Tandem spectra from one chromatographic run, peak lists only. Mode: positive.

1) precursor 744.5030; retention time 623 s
[744.507, 1.000] [742.516, 0.156] [742.844, 0.139] [725.847, 0.128] [742.109, 0.117] [466.792, 0.109] [405.020, 0.107] [688.434, 0.093] [134.118, 0.090] [511.346, 0.090] [489.227, 0.087] [643.421, 0.087] [743.002, 0.087] [438.273, 0.085] [690.450, 0.085] [741.774, 0.085] [742.577, 0.085] [199.003, 0.082]

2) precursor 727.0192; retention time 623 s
[725.499, 1.000] [727.017, 0.184] [686.433, 0.106] [685.437, 0.085] [723.844, 0.066] [286.860, 0.059] [724.553, 0.057] [305.876, 0.047] [467.308, 0.047] [409.268, 0.045] [710.145, 0.042] [724.000, 0.041] [496.824, 0.040] [438.793, 0.039] [682.440, 0.039] [724.510, 0.038] [83.080, 0.035] [721.857, 0.034]

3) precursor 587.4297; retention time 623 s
[587.430, 1.000] [585.275, 0.199] [217.106, 0.169] [584.383, 0.140] [260.935, 0.136] [271.121, 0.123] [173.076, 0.116] [277.727, 0.106] [393.971, 0.106] [547.026, 0.106] [311.151, 0.100] [572.379, 0.093] [584.741, 0.090] [395.363, 0.086] [338.086, 0.083] [369.180, 0.083] [361.007, 0.080] [520.875, 0.076]

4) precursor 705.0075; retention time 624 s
[705.004, 1.000] [703.489, 0.202] [703.297, 0.188] [701.493, 0.146] [612.410, 0.129] [307.950, 0.123] [426.360, 0.118] [702.326, 0.109] [211.104, 0.106] [702.831, 0.106] [703.440, 0.101] [137.057, 0.092] [181.082, 0.090] [334.193, 0.090] [367.183, 0.090] [451.191, 0.090] [287.196, 0.084] [357.281, 0.084]

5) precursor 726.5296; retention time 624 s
[724.501, 1.000] [723.502, 0.861] [724.015, 0.708] [724.152, 0.570] [723.832, 0.486] [686.441, 0.452] [685.465, 0.424] [709.729, 0.375] [186.134, 0.354] [117.091, 0.347] [711.217, 0.347] [724.715, 0.333] [723.584, 0.320] [724.103, 0.306] [215.138, 0.264] [723.106, 0.264] [724.290, 0.264] [385.203, 0.257]

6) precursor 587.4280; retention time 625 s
[587.433, 1.000] [585.450, 0.098] [585.372, 0.072] [377.227, 0.063] [486.236, 0.063] [548.981, 0.059] [584.724, 0.051] [181.077, 0.050] [319.155, 0.042] [561.358, 0.042] [278.228, 0.039] [362.913, 0.039] [386.104, 0.039] [585.282, 0.039] [119.082, 0.037] [428.987, 0.037] [585.057, 0.037] [257.005, 0.035]

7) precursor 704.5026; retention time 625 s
[704.498, 1.000] [293.191, 0.154] [702.991, 0.129] [575.359, 0.119] [701.454, 0.119] [702.500, 0.119] [701.093, 0.109] [195.086, 0.099] [702.818, 0.097] [311.875, 0.095] [305.869, 0.090] [429.972, 0.087] [364.231, 0.085] [621.753, 0.082] [632.542, 0.082] [702.604, 0.082] [684.547, 0.080] [702.721, 0.077]

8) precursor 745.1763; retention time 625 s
[745.177, 1.000] [743.521, 0.366] [725.486, 0.158] [742.775, 0.139] [217.101, 0.126] [447.287, 0.126] [254.128, 0.123] [741.285, 0.114] [396.925, 0.110] [359.241, 0.107] [743.018, 0.107] [532.338, 0.098] [741.838, 0.095] [274.695, 0.092] [267.176, 0.088] [467.061, 0.088] [709.987, 0.088] [726.167, 0.088]

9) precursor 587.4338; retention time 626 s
[587.432, 1.000] [585.457, 0.066] [585.074, 0.059] [117.080, 0.037] [584.342, 0.035] [585.381, 0.034] [165.125, 0.029] [549.047, 0.029] [82.942, 0.027] [585.818, 0.027] [543.863, 0.026] [585.273, 0.025] [80.017, 0.024] [519.041, 0.024] [558.010, 0.024] [564.928, 0.024] [457.241, 0.024] [475.994, 0.024]

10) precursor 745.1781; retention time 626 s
[745.178, 1.000] [743.185, 0.185] [737.556, 0.141] [563.368, 0.138] [742.717, 0.132] [277.779, 0.124] [286.175, 0.115] [742.516, 0.098] [583.378, 0.093] [339.150, 0.090] [331.231, 0.087] [735.117, 0.087] [710.491, 0.084] [743.488, 0.084] [361.261, 0.082] [330.848, 0.079] [351.226, 0.079] [675.190, 0.079]

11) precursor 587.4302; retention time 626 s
[587.430, 1.000] [585.469, 0.057] [585.395, 0.043] [151.082, 0.039] [97.101, 0.028] [418.987, 0.028] [584.889, 0.028] [329.052, 0.026] [460.340, 0.026] [478.991, 0.026] [533.150, 0.026] [219.166, 0.025] [194.003, 0.024] [559.045, 0.024] [271.122, 0.023] [313.145, 0.023] [137.056, 0.022] [335.776, 0.022]

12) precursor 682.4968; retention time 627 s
[682.489, 1.000] [679.461, 0.109] [680.008, 0.106] [679.489, 0.104] [680.466, 0.100] [591.442, 0.081] [663.457, 0.081] [680.970, 0.079] [680.743, 0.068] [201.112, 0.061] [260.147, 0.061] [293.140, 0.061] [446.347, 0.061] [494.235, 0.061] [261.125, 0.057] [608.392, 0.057] [80.947, 0.054] [344.999, 0.054]

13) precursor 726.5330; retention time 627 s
[685.437, 1.000] [686.435, 0.992] [723.516, 0.550] [724.512, 0.395] [724.046, 0.349] [724.467, 0.349] [724.738, 0.310] [371.248, 0.264] [624.555, 0.256] [724.195, 0.256] [292.212, 0.248] [491.025, 0.225] [691.984, 0.225] [724.324, 0.225] [184.894, 0.217] [361.193, 0.209] [565.347, 0.209] [723.168, 0.202]

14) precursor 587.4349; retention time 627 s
[587.431, 1.000] [585.416, 0.032] [101.074, 0.026] [558.011, 0.026] [123.039, 0.023] [99.048, 0.021] [585.286, 0.021] [366.088, 0.019] [419.024, 0.018] [540.011, 0.018] [585.734, 0.018] [248.222, 0.018] [559.028, 0.018] [229.042, 0.017] [511.390, 0.017] [558.043, 0.017] [585.067, 0.017] [312.149, 0.016]

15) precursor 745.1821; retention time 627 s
[745.176, 1.000] [743.531, 0.129] [563.397, 0.111] [742.511, 0.111] [325.215, 0.097] [273.197, 0.093] [743.166, 0.093] [555.876, 0.077] [497.179, 0.075] [432.419, 0.072] [719.993, 0.070] [731.673, 0.070] [737.985, 0.070] [213.160, 0.068] [218.113, 0.068] [333.191, 0.068] [255.160, 0.065] [725.455, 0.065]

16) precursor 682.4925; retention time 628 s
[682.489, 1.000] [680.466, 0.128] [680.121, 0.111] [429.081, 0.096] [679.328, 0.087] [680.524, 0.087] [241.255, 0.080] [661.951, 0.080] [547.279, 0.075] [319.088, 0.072] [533.376, 0.072] [291.134, 0.065] [324.031, 0.065] [117.958, 0.063] [345.210, 0.063] [487.224, 0.063] [517.998, 0.063] [358.205, 0.060]

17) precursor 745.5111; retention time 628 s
[745.509, 1.000] [743.183, 0.178] [743.242, 0.111] [742.765, 0.107] [364.933, 0.104] [575.452, 0.104] [743.515, 0.104] [742.850, 0.093] [583.410, 0.091] [364.245, 0.089] [661.545, 0.087] [663.446, 0.083] [692.821, 0.083] [561.383, 0.080] [155.079, 0.078] [411.761, 0.078] [743.020, 0.078] [732.575, 0.074]

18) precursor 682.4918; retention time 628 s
[682.497, 1.000] [299.309, 0.081] [680.713, 0.081] [85.098, 0.079] [386.245, 0.066] [234.998, 0.064] [679.487, 0.064] [165.052, 0.062] [264.999, 0.062] [680.471, 0.059] [208.113, 0.057] [179.064, 0.055] [248.914, 0.051] [153.064, 0.048] [237.112, 0.048] [428.050, 0.048] [385.185, 0.046] [210.063, 0.044]

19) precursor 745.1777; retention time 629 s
[745.178, 1.000] [743.531, 0.101] [743.587, 0.098] [247.831, 0.082] [302.209, 0.069] [117.089, 0.062] [677.463, 0.051] [742.030, 0.048] [244.170, 0.045] [743.188, 0.045] [743.490, 0.045] [272.845, 0.044] [186.999, 0.041] [687.466, 0.041] [737.853, 0.040] [743.227, 0.040] [267.173, 0.039] [305.871, 0.039]

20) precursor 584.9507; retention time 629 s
[581.406, 1.000] [158.990, 0.795] [289.013, 0.636] [293.178, 0.636] [121.066, 0.614] [389.220, 0.614] [580.579, 0.591] [265.144, 0.568] [397.016, 0.568] [277.734, 0.545] [308.309, 0.545] [582.171, 0.545] [223.099, 0.523] [375.361, 0.523] [448.350, 0.523] [581.511, 0.523] [113.132, 0.500] [243.060, 0.500]

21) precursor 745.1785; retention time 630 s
[745.179, 1.000] [743.521, 0.085] [742.020, 0.070] [660.983, 0.058] [741.042, 0.050] [186.126, 0.049] [742.752, 0.040] [742.991, 0.039] [525.341, 0.037] [438.326, 0.035] [267.180, 0.034] [175.121, 0.033] [247.829, 0.033] [505.327, 0.032] [743.623, 0.032] [306.209, 0.030] [475.298, 0.030] [547.373, 0.030]

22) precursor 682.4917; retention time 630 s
[682.492, 1.000] [680.460, 0.132] [680.955, 0.097] [679.464, 0.091] [264.261, 0.089] [679.964, 0.089] [668.264, 0.077] [637.217, 0.075] [303.116, 0.071] [361.989, 0.071] [680.723, 0.071] [496.331, 0.069] [637.421, 0.069] [466.324, 0.067] [513.333, 0.063] [273.181, 0.061] [345.016, 0.059] [579.355, 0.057]

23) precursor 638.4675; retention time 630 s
[638.468, 1.000] [568.287, 0.085] [123.035, 0.071] [182.019, 0.071] [575.044, 0.071] [132.987, 0.068] [184.896, 0.068] [467.029, 0.066] [529.969, 0.066] [205.090, 0.061] [399.325, 0.061] [301.266, 0.059] [125.094, 0.057] [539.546, 0.057] [567.305, 0.057] [635.261, 0.057] [156.951, 0.054] [182.988, 0.054]
